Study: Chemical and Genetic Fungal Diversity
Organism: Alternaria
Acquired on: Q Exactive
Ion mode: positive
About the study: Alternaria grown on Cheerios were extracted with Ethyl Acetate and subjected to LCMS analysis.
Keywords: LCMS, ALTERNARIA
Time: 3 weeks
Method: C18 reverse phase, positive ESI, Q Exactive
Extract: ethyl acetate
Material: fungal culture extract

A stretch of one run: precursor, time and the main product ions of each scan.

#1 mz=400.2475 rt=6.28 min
400.2438 53%; 201.1635 100%; 196.0966 40%; 145.1009 37%; 107.0854 38%; 105.0004 55%; 95.0854 78%; 83.0854 39%;
81.0698 68%; 67.0542 39%

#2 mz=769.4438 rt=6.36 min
740.4376 11%; 739.4340 38%; 708.4103 7%; 707.4076 28%; 338.1617 7%; 337.1587 100%; 239.1248 6%; 207.0984 10%;
177.0880 11%; 163.0724 12%

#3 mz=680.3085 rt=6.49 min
680.3092 49%; 637.2921 28%; 610.2627 19%; 609.2594 92%; 466.1330 12%; 465.1304 100%; 440.1869 13%; 438.1428 23%;
412.1557 35%; 364.0707 14%

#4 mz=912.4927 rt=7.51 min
912.4922 62%; 841.4406 52%; 502.2238 60%; 501.2159 37%; 484.2132 85%; 475.2612 41%; 474.2578 98%; 461.2448 35%;
460.2423 100%; 412.1560 72%

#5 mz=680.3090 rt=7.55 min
680.3091 45%; 637.2912 29%; 610.2629 19%; 609.2599 97%; 465.1309 100%; 438.1434 23%; 421.1411 13%; 412.1560 34%;
364.0710 11%; 336.0752 11%

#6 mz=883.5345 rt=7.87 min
883.5374 100%; 812.4848 15%; 811.4801 46%; 739.4231 19%; 579.2995 19%; 473.2669 11%; 472.2629 69%; 454.2520 18%;
418.2166 9%; 400.2052 10%

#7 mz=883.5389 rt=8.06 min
883.5412 100%; 812.4855 13%; 811.4807 45%; 739.4227 19%; 579.2992 20%; 473.2667 10%; 472.2629 68%; 454.2526 16%;
418.2163 9%; 400.2055 8%

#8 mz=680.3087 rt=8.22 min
680.3082 44%; 637.2911 27%; 610.2628 22%; 609.2597 89%; 466.1335 15%; 465.1306 100%; 438.1432 24%; 421.1409 12%;
412.1557 36%; 364.0705 13%

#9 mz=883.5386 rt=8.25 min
883.5380 100%; 812.4840 17%; 811.4807 45%; 739.4240 19%; 579.2993 20%; 473.2668 11%; 472.2626 73%; 454.2523 18%;
418.2155 11%; 400.2060 10%

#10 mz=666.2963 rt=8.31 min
666.2914 48%; 623.2749 27%; 596.2463 19%; 595.2451 92%; 452.1182 14%; 451.1149 100%; 424.1273 22%; 412.1579 13%;
398.1407 22%; 283.2623 29%

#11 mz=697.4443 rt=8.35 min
697.4472 100%; 342.2263 3%; 242.1746 6%; 228.1590 12%; 225.1672 2%; 224.1641 12%; 211.1519 4%; 210.1485 26%;
200.1643 5%; 100.1119 21%

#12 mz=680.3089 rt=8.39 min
680.3088 44%; 637.2912 29%; 610.2632 18%; 609.2599 92%; 466.1335 12%; 465.1308 100%; 438.1434 26%; 421.1412 15%;
412.1559 38%; 364.0707 14%

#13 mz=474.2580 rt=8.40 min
474.2579 100%; 456.2474 5%; 430.2319 4%; 404.2160 4%; 273.0579 17%; 241.0679 6%; 229.0681 20%; 190.0835 5%;
173.0055 4%; 62.9818 6%

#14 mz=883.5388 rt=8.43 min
883.5387 100%; 812.4851 17%; 811.4810 48%; 739.4235 20%; 579.2996 22%; 473.2669 12%; 472.2628 73%; 454.2525 19%;
418.2159 12%; 400.2054 11%

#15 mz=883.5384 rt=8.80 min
883.5391 100%; 812.4846 14%; 811.4810 47%; 739.4234 19%; 579.2994 20%; 473.2661 11%; 472.2628 66%; 454.2524 16%;
418.2158 9%; 400.2050 10%

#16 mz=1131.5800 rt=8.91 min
1131.5784 90%; 913.4945 27%; 912.4923 100%; 841.4413 49%; 525.2408 28%; 502.2240 45%; 501.2166 23%; 484.2135 61%;
465.1309 22%; 412.1560 52%

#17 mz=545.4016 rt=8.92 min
437.3226 6%; 329.1924 9%; 283.1508 18%; 253.1404 13%; 207.0986 58%; 193.1195 3%; 185.0806 3%; 178.0925 3%;
177.0881 100%; 133.1011 3%

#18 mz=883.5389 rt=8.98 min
883.5391 100%; 812.4845 18%; 811.4816 49%; 739.4238 17%; 579.2997 18%; 473.2669 11%; 472.2630 66%; 454.2526 16%;
418.2159 11%; 400.2053 10%

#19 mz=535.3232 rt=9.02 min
535.3229 100%; 475.3014 2%; 450.2895 5%; 449.2863 42%; 363.2496 8%; 309.2784 4%; 149.0229 2%; 127.0363 4%;
87.0440 13%; 83.0855 1%

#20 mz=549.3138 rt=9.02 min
549.3203 100%; 401.2290 4%; 312.2967 3%; 311.2938 51%; 309.2779 2%; 183.0649 2%; 133.0852 2%; 95.0857 1%;
89.0595 2%; 81.0701 1%

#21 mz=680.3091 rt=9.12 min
680.3091 45%; 637.2915 27%; 610.2628 21%; 609.2598 94%; 466.1335 13%; 465.1307 100%; 438.1433 24%; 421.1407 13%;
412.1559 38%; 364.0708 14%

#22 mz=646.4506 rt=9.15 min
379.2103 82%; 351.2154 25%; 323.1479 24%; 313.0912 24%; 305.1376 59%; 277.1428 100%; 249.0752 36%; 221.0803 54%;
203.0698 76%; 175.0750 27%

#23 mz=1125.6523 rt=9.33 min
1125.6517 100%; 846.4136 6%; 845.4097 31%; 801.5447 2%; 683.3568 2%; 567.1877 5%; 521.3071 7%; 509.1465 6%;
347.0939 6%; 97.0269 2%

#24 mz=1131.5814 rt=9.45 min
1131.5844 90%; 913.4960 32%; 912.4916 100%; 841.4407 47%; 769.3846 20%; 525.2404 24%; 502.2242 36%; 484.2139 51%;
465.1304 20%; 412.1560 51%

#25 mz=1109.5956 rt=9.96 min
912.4924 51%; 894.4814 53%; 680.3088 96%; 637.2914 28%; 609.2590 100%; 501.2169 63%; 484.2133 27%; 483.2058 27%;
465.1306 90%; 412.1561 52%

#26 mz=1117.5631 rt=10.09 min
1117.5566 100%; 920.7295 26%; 919.7307 50%; 912.4888 38%; 899.4803 24%; 898.4755 74%; 827.4246 37%; 502.2242 27%;
484.2135 44%; 412.1556 39%

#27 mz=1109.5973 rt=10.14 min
912.4918 49%; 894.4804 41%; 680.3088 100%; 637.2910 30%; 609.2589 100%; 501.2164 56%; 483.2057 23%; 465.1309 63%;
430.1664 23%; 412.1558 44%

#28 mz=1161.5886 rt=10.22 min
1161.5862 45%; 953.4856 31%; 952.4837 100%; 934.4730 18%; 912.4924 32%; 841.4411 15%; 484.2126 15%; 412.1555 15%;
380.2187 21%; 236.0888 19%

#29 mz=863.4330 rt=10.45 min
863.4340 100%; 729.3599 2%; 584.4706 2%; 579.4331 1%; 561.2628 6%; 431.2496 1%; 430.2511 2%; 429.2511 1%;
120.0887 3%; 119.0853 10%

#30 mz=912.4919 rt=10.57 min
912.4922 65%; 869.4739 20%; 842.4446 21%; 841.4412 55%; 525.2400 32%; 502.2237 75%; 501.2164 50%; 484.2134 100%;
430.1666 36%; 412.1561 87%
